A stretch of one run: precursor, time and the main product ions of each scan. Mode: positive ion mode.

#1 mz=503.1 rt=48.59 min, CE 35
x=221.2 y=66 | x=265.0 y=53 | x=281.1 y=999 | x=298.5 y=80 | x=341.0 y=122 | x=415.1 y=218 | x=443.0 y=44 | x=457.3 y=47 | x=483.2 y=42 | x=484.3 y=43 | x=485.1 y=181.

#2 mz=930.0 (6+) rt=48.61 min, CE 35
x=758.5 y=558 | x=759.5 y=314 | x=770.2 y=226 | x=854.4 y=360 | x=858.8 y=725 | x=882.3 y=310 | x=896.5 y=235 | x=903.4 y=710 | x=906.8 y=508 | x=907.5 y=336 | x=912.5 y=338 | x=916.9 y=283 | x=960.8 y=410 | x=964.9 y=281 | x=973.0 y=429 | x=1037.2 y=325 | x=1110.5 y=255 | x=1133.4 y=255 | x=1134.2 y=297 | x=1138.6 y=660 | x=1158.2 y=257 | x=1161.8 y=273 | x=1170.0 y=279 | x=1179.2 y=486 | x=1183.7 y=301 | x=1201.0 y=294 | x=1205.7 y=999 | x=1297.2 y=312.

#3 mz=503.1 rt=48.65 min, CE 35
x=221.1 y=86 | x=265.2 y=32 | x=281.0 y=999 | x=298.6 y=81 | x=341.1 y=116 | x=414.7 y=37 | x=415.3 y=191 | x=443.1 y=32 | x=461.7 y=58 | x=467.0 y=58 | x=484.6 y=136 | x=485.3 y=137 | x=486.0 y=34.

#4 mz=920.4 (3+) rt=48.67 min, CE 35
x=305.4 y=191 | x=673.7 y=216 | x=819.6 y=185 | x=827.2 y=190 | x=835.4 y=330 | x=842.5 y=187 | x=858.7 y=188 | x=876.0 y=316 | x=883.7 y=359 | x=884.4 y=476 | x=891.6 y=309 | x=894.1 y=234 | x=900.5 y=487 | x=901.3 y=460 | x=902.4 y=516 | x=903.3 y=639 | x=965.6 y=235 | x=1008.4 y=190 | x=1028.9 y=239 | x=1035.0 y=383 | x=1100.5 y=948 | x=1136.0 y=883 | x=1136.8 y=579 | x=1192.7 y=355 | x=1219.2 y=275 | x=1228.1 y=999 | x=1269.6 y=324 | x=1278.7 y=286.

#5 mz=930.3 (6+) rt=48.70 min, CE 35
x=758.5 y=437 | x=858.7 y=523 | x=880.9 y=631 | x=896.9 y=417 | x=899.4 y=368 | x=900.1 y=263 | x=904.1 y=261 | x=908.1 y=356 | x=911.8 y=999 | x=912.5 y=467 | x=915.2 y=240 | x=917.0 y=281 | x=943.4 y=503 | x=960.9 y=401 | x=980.5 y=309 | x=990.3 y=243 | x=1007.3 y=267 | x=1017.1 y=350 | x=1018.2 y=276 | x=1093.9 y=315 | x=1100.7 y=356 | x=1106.1 y=300 | x=1136.7 y=233 | x=1138.5 y=681 | x=1196.0 y=252 | x=1200.7 y=383 | x=1205.2 y=489 | x=1228.8 y=261.

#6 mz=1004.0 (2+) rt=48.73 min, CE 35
x=698.6 y=471 | x=773.4 y=463 | x=794.2 y=340 | x=799.8 y=264 | x=885.4 y=247 | x=886.2 y=248 | x=889.9 y=283 | x=918.3 y=623 | x=947.3 y=280 | x=948.3 y=334 | x=954.6 y=252 | x=967.6 y=246 | x=972.0 y=714 | x=981.7 y=253 | x=982.7 y=218 | x=985.9 y=674 | x=986.6 y=428 | x=1048.8 y=999 | x=1049.8 y=274 | x=1136.1 y=246 | x=1147.7 y=590 | x=1234.7 y=847 | x=1235.8 y=498 | x=1381.6 y=530 | x=1382.7 y=633 | x=1390.7 y=220 | x=1509.7 y=644 | x=1510.9 y=463.

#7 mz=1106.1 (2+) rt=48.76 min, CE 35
x=928.5 y=999 | x=929.5 y=167 | x=973.5 y=85 | x=1007.5 y=73 | x=1024.6 y=81 | x=1043.0 y=85 | x=1047.3 y=105 | x=1051.2 y=116 | x=1062.3 y=75 | x=1067.7 y=88 | x=1075.3 y=74 | x=1082.3 y=95 | x=1088.0 y=101 | x=1089.5 y=211 | x=1091.7 y=259 | x=1166.9 y=133 | x=1178.0 y=194 | x=1192.9 y=79 | x=1238.8 y=98 | x=1265.6 y=247 | x=1283.6 y=547 | x=1351.8 y=90 | x=1354.0 y=87 | x=1434.2 y=89 | x=1440.6 y=113 | x=1508.6 y=112 | x=1608.0 y=127 | x=1808.3 y=100.

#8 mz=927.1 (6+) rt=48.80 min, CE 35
x=758.5 y=335 | x=780.1 y=319 | x=854.5 y=200 | x=858.5 y=258 | x=882.3 y=312 | x=900.5 y=360 | x=903.7 y=575 | x=904.8 y=155 | x=910.9 y=259 | x=940.1 y=188 | x=957.7 y=273 | x=964.1 y=176 | x=968.4 y=293 | x=972.9 y=330 | x=990.6 y=297 | x=996.5 y=169 | x=1001.2 y=257 | x=1008.6 y=198 | x=1065.4 y=166 | x=1110.6 y=262 | x=1129.6 y=355 | x=1138.9 y=228 | x=1144.3 y=406 | x=1157.8 y=535 | x=1179.4 y=188 | x=1197.3 y=184 | x=1201.4 y=999 | x=1220.3 y=156.

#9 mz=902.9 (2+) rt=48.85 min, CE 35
x=435.6 y=372 | x=728.6 y=325 | x=788.2 y=535 | x=809.3 y=312 | x=829.4 y=322 | x=843.8 y=412 | x=851.7 y=277 | x=854.3 y=393 | x=856.2 y=329 | x=857.0 y=301 | x=865.8 y=464 | x=870.9 y=546 | x=872.4 y=305 | x=876.7 y=422 | x=881.8 y=277 | x=884.3 y=999 | x=885.1 y=461 | x=886.0 y=475 | x=893.5 y=384 | x=923.6 y=305 | x=1052.1 y=324 | x=1090.9 y=287 | x=1099.8 y=435 | x=1106.0 y=333 | x=1111.3 y=387 | x=1117.5 y=436 | x=1370.7 y=373 | x=1533.9 y=695.

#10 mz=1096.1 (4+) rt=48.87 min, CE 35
x=844.7 y=113 | x=978.6 y=123 | x=1020.1 y=135 | x=1055.9 y=133 | x=1058.0 y=218 | x=1064.9 y=143 | x=1073.6 y=116 | x=1077.7 y=395 | x=1078.5 y=142 | x=1115.6 y=109 | x=1156.4 y=205 | x=1161.8 y=121 | x=1259.2 y=171 | x=1285.0 y=141 | x=1286.5 y=172 | x=1295.9 y=599 | x=1296.5 y=733 | x=1301.1 y=111 | x=1350.1 y=143 | x=1351.1 y=302 | x=1387.2 y=258 | x=1393.3 y=999 | x=1418.6 y=140 | x=1473.4 y=164 | x=1478.5 y=120 | x=1744.0 y=138 | x=1761.7 y=104 | x=1825.5 y=111.

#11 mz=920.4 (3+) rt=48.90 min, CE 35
x=305.3 y=265 | x=489.6 y=280 | x=560.5 y=220 | x=770.8 y=285 | x=806.3 y=273 | x=831.2 y=198 | x=839.2 y=249 | x=899.5 y=263 | x=900.9 y=964 | x=902.1 y=368 | x=903.0 y=541 | x=905.7 y=262 | x=908.8 y=267 | x=981.7 y=209 | x=986.8 y=355 | x=1002.0 y=291 | x=1009.0 y=217 | x=1044.3 y=226 | x=1101.0 y=498 | x=1122.4 y=195 | x=1136.3 y=999 | x=1183.6 y=200 | x=1192.6 y=861 | x=1221.7 y=246 | x=1228.1 y=237 | x=1228.7 y=286 | x=1269.6 y=365 | x=1278.6 y=296.

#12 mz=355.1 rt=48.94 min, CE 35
x=267.0 y=999 | x=284.9 y=164 | x=339.2 y=39.

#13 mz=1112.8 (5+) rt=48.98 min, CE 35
x=932.7 y=215 | x=951.3 y=258 | x=959.3 y=679 | x=1045.3 y=219 | x=1045.9 y=278 | x=1053.0 y=402 | x=1053.9 y=333 | x=1065.6 y=233 | x=1067.3 y=222 | x=1139.0 y=286 | x=1171.6 y=811 | x=1189.9 y=222 | x=1196.3 y=450 | x=1201.6 y=999 | x=1220.4 y=554 | x=1225.0 y=798 | x=1249.2 y=404 | x=1253.6 y=447 | x=1258.5 y=382 | x=1259.3 y=307 | x=1266.1 y=217 | x=1282.2 y=870 | x=1297.4 y=275 | x=1332.4 y=253 | x=1335.1 y=303 | x=1343.6 y=476 | x=1437.9 y=667 | x=1438.6 y=304.

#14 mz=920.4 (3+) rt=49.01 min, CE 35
x=376.4 y=270 | x=672.9 y=207 | x=784.7 y=251 | x=805.9 y=306 | x=820.4 y=234 | x=873.5 y=223 | x=883.5 y=386 | x=887.3 y=384 | x=890.3 y=389 | x=897.4 y=184 | x=899.0 y=244 | x=901.7 y=999 | x=902.7 y=405 | x=903.3 y=403 | x=908.1 y=303 | x=910.5 y=288 | x=980.9 y=348 | x=1010.1 y=270 | x=1024.9 y=280 | x=1035.0 y=507 | x=1100.4 y=227 | x=1119.1 y=322 | x=1136.0 y=290 | x=1192.6 y=211 | x=1201.4 y=305 | x=1227.9 y=460 | x=1247.4 y=205 | x=1269.8 y=232.

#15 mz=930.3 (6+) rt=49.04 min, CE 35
x=758.7 y=239 | x=770.7 y=325 | x=813.3 y=259 | x=851.4 y=207 | x=858.6 y=407 | x=882.3 y=341 | x=889.7 y=213 | x=893.2 y=248 | x=894.7 y=210 | x=904.0 y=407 | x=907.1 y=430 | x=907.9 y=348 | x=908.8 y=253 | x=911.6 y=904 | x=912.5 y=554 | x=976.9 y=337 | x=1037.6 y=218 | x=1063.4 y=304 | x=1087.8 y=268 | x=1119.8 y=302 | x=1133.9 y=999 | x=1144.6 y=218 | x=1200.8 y=280 | x=1205.3 y=357 | x=1207.0 y=382 | x=1295.1 y=225 | x=1296.8 y=319 | x=1343.9 y=228.

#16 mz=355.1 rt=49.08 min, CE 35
x=267.0 y=999 | x=284.9 y=156 | x=339.1 y=34.

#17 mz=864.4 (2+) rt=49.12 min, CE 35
x=363.2 y=222 | x=567.4 y=249 | x=709.0 y=269 | x=749.6 y=605 | x=750.4 y=398 | x=763.7 y=220 | x=783.5 y=365 | x=795.0 y=244 | x=803.5 y=278 | x=805.1 y=403 | x=815.1 y=355 | x=818.3 y=352 | x=819.8 y=312 | x=824.4 y=509 | x=825.6 y=420 | x=827.7 y=518 | x=843.8 y=382 | x=845.5 y=999 | x=846.6 y=835 | x=851.8 y=298 | x=888.1 y=339 | x=943.3 y=211 | x=1019.1 y=240 | x=1028.4 y=198 | x=1052.6 y=258 | x=1190.3 y=269 | x=1382.3 y=223 | x=1400.5 y=691.

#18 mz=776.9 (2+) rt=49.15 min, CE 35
x=373.2 y=230 | x=447.2 y=337 | x=546.4 y=187 | x=553.7 y=249 | x=603.4 y=173 | x=617.5 y=396 | x=627.6 y=181 | x=640.3 y=181 | x=662.1 y=351 | x=663.0 y=362 | x=701.2 y=178 | x=704.3 y=410 | x=711.5 y=190 | x=713.2 y=205 | x=717.2 y=226 | x=733.7 y=200 | x=757.3 y=189 | x=758.4 y=971 | x=759.2 y=671 | x=849.4 y=271 | x=936.6 y=897 | x=1007.2 y=255 | x=1007.8 y=999 | x=1106.5 y=595 | x=1162.5 y=162 | x=1180.6 y=237 | x=1293.7 y=295 | x=1406.6 y=566.

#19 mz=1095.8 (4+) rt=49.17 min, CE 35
x=896.4 y=247 | x=919.2 y=278 | x=965.2 y=170 | x=982.5 y=314 | x=995.6 y=144 | x=1058.2 y=318 | x=1059.2 y=209 | x=1060.0 y=177 | x=1077.2 y=138 | x=1077.9 y=504 | x=1162.2 y=290 | x=1230.2 y=258 | x=1236.1 y=197 | x=1259.0 y=215 | x=1286.2 y=270 | x=1296.1 y=999 | x=1297.8 y=186 | x=1306.0 y=178 | x=1350.1 y=136 | x=1380.9 y=221 | x=1381.7 y=306 | x=1386.0 y=146 | x=1387.3 y=288 | x=1393.3 y=461 | x=1475.6 y=204 | x=1480.1 y=183 | x=1532.0 y=140 | x=1663.5 y=157.

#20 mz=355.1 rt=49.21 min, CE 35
x=267.0 y=999 | x=285.1 y=135 | x=339.1 y=40.

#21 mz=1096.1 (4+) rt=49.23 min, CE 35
x=763.6 y=208 | x=939.2 y=210 | x=978.8 y=231 | x=995.6 y=198 | x=1008.3 y=305 | x=1015.1 y=199 | x=1021.0 y=253 | x=1046.9 y=207 | x=1059.7 y=278 | x=1067.7 y=520 | x=1077.3 y=300 | x=1117.7 y=295 | x=1125.6 y=206 | x=1129.8 y=325 | x=1160.0 y=425 | x=1166.3 y=251 | x=1212.2 y=203 | x=1247.0 y=323 | x=1278.8 y=266 | x=1285.2 y=207 | x=1295.3 y=262 | x=1296.0 y=693 | x=1344.6 y=253 | x=1363.8 y=213 | x=1393.3 y=999 | x=1513.0 y=202 | x=1609.0 y=248 | x=1728.0 y=216.

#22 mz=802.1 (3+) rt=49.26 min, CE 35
x=322.1 y=146 | x=469.4 y=303 | x=548.0 y=149 | x=580.5 y=113 | x=590.2 y=98 | x=597.5 y=161 | x=604.7 y=118 | x=668.3 y=121 | x=724.3 y=333 | x=742.8 y=308 | x=766.1 y=240 | x=781.1 y=114 | x=783.8 y=865 | x=784.6 y=213 | x=787.8 y=171 | x=788.7 y=115 | x=824.2 y=126 | x=842.7 y=106 | x=893.1 y=138 | x=897.5 y=153 | x=904.0 y=200 | x=959.6 y=205 | x=968.2 y=141 | x=968.8 y=125 | x=1033.1 y=100 | x=1041.7 y=594 | x=1115.4 y=999 | x=1116.2 y=591.

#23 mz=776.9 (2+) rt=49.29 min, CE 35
x=546.3 y=198 | x=617.5 y=104 | x=640.7 y=175 | x=652.7 y=84 | x=659.0 y=106 | x=662.4 y=129 | x=663.1 y=391 | x=714.1 y=113 | x=717.9 y=346 | x=728.4 y=153 | x=730.6 y=289 | x=733.3 y=202 | x=735.8 y=141 | x=739.5 y=113 | x=746.2 y=120 | x=752.3 y=113 | x=757.5 y=117 | x=759.1 y=999 | x=759.9 y=596 | x=825.4 y=112 | x=836.9 y=86 | x=936.7 y=155 | x=937.9 y=106 | x=938.6 y=165 | x=1002.4 y=94 | x=1007.5 y=301 | x=1106.8 y=124 | x=1293.9 y=121.

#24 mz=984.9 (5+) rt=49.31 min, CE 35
x=903.2 y=126 | x=911.3 y=144 | x=917.6 y=151 | x=927.8 y=149 | x=928.5 y=108 | x=932.6 y=999 | x=946.6 y=157 | x=958.0 y=121 | x=959.7 y=110 | x=962.3 y=104 | x=966.2 y=220 | x=967.3 y=325 | x=968.1 y=291 | x=970.4 y=102 | x=1013.3 y=103 | x=1051.7 y=121 | x=1070.3 y=95 | x=1075.4 y=139 | x=1080.1 y=193 | x=1080.7 y=148 | x=1108.2 y=304 | x=1158.8 y=127 | x=1176.7 y=104 | x=1194.3 y=98 | x=1239.0 y=122 | x=1242.9 y=891 | x=1336.9 y=151 | x=1349.8 y=109.

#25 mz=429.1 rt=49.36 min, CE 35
x=319.0 y=47 | x=341.1 y=999 | x=357.7 y=36 | x=358.7 y=93 | x=411.0 y=49.

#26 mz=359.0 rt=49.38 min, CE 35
x=265.0 y=30 | x=268.2 y=89 | x=269.0 y=177 | x=270.0 y=265 | x=271.1 y=60 | x=287.2 y=43 | x=288.0 y=41 | x=315.1 y=35 | x=327.0 y=99 | x=340.5 y=202 | x=341.1 y=999 | x=342.5 y=40 | x=359.0 y=49.

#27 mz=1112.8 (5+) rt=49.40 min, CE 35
x=932.5 y=277 | x=951.4 y=322 | x=952.6 y=154 | x=953.5 y=297 | x=958.4 y=145 | x=959.1 y=259 | x=959.9 y=220 | x=969.1 y=190 | x=1045.9 y=159 | x=1049.4 y=226 | x=1052.9 y=226 | x=1053.7 y=307 | x=1068.7 y=206 | x=1095.2 y=151 | x=1139.0 y=244 | x=1167.9 y=155 | x=1196.3 y=677 | x=1197.8 y=240 | x=1203.1 y=195 | x=1221.4 y=192 | x=1225.2 y=999 | x=1253.2 y=287 | x=1258.8 y=229 | x=1281.6 y=147 | x=1282.8 y=159 | x=1332.8 y=157 | x=1343.8 y=268 | x=1438.0 y=400.

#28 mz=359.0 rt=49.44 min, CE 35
x=267.3 y=38 | x=268.1 y=85 | x=269.1 y=236 | x=270.0 y=270 | x=271.2 y=122 | x=287.2 y=44 | x=288.0 y=49 | x=295.0 y=31 | x=299.3 y=32 | x=315.0 y=53 | x=318.0 y=64 | x=327.0 y=87 | x=339.1 y=32 | x=340.3 y=141 | x=341.1 y=999 | x=342.1 y=46 | x=343.0 y=38.

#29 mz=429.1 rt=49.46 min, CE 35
x=319.0 y=45 | x=341.1 y=999 | x=357.8 y=36 | x=358.8 y=99 | x=411.2 y=42.

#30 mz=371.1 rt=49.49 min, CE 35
x=129.1 y=54 | x=147.0 y=36 | x=259.2 y=45 | x=277.1 y=50 | x=281.2 y=34 | x=282.1 y=50 | x=311.4 y=30 | x=343.0 y=32 | x=352.4 y=98 | x=353.1 y=148 | x=355.1 y=999.

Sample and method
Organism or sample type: Homo sapiens
Mass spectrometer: Thermo LTQ XL
Study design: In-gel proteomic characterization of pooled exercise-induced sweat to deepen coverage of the sweat protein content. Pooled sweat was separated on two SDS-PAGE gels with different loading (peptide-based vs protein-based), and gel slices were analysed.
Material: sweat
Treatment: exercise on treadmill
Fraction: gel slice G
Method: gel loaded with 2ug_Protein
Data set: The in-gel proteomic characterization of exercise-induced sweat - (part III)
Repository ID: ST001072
